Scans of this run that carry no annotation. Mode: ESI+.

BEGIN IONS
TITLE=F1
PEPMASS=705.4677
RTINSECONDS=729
200.1223 2
423.2667 3
640.5686 3
641.5170 5
690.1319 5
690.4755 4
690.7922 3
705.4684 100
END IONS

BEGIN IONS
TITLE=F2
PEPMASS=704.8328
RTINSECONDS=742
438.2805 84
447.2877 69
467.3096 66
467.8280 100
525.3486 63
701.5377 89
END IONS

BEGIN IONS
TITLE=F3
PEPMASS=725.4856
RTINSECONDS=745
685.4367 18
686.4409 12
706.1498 22
706.4783 18
706.8267 7
709.8100 7
710.1469 11
725.4818 100
END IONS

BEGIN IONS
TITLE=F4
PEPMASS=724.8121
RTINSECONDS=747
87.0454 4
568.3715 4
685.4364 9
686.4464 4
706.1524 13
706.4796 4
709.8135 6
710.1462 6
722.4811 4
724.8163 100
END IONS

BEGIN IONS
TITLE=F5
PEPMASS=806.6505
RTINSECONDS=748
264.2718 5
667.5305 3
668.5294 3
806.6511 100
END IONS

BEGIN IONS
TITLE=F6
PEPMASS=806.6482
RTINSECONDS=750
803.2150 3
806.6505 100
END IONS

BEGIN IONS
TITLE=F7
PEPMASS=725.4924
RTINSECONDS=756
591.5040 11
654.5732 5
685.4409 17
686.4550 9
706.1489 5
725.4975 100
END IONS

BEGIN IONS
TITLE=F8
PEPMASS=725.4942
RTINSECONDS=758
591.4939 4
685.4368 8
686.4482 3
725.4948 100
END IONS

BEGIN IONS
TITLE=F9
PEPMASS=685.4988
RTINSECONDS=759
90.9788 5
184.0744 19
617.4185 5
617.5123 100
618.5175 38
619.5258 7
682.5637 5
683.3919 5
683.4381 8
END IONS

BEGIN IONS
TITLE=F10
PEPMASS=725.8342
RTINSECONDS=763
685.4298 6
686.4462 3
704.4772 2
725.8326 100
END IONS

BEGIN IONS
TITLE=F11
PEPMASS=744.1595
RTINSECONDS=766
725.4927 12
725.8325 22
726.5091 8
728.8251 12
744.1589 100
END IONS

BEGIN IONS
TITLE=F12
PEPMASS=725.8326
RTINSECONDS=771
135.0069 2
186.1304 2
409.2689 2
685.4309 4
725.8337 100
END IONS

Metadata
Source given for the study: food metagenome
MS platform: maXis
Extract: ethanol-water (19:1)
Material: Spleen_beef
Method: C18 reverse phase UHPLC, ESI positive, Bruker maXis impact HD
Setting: solid material, frozen
Data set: GFOP - Food - Beverage - Data set 1
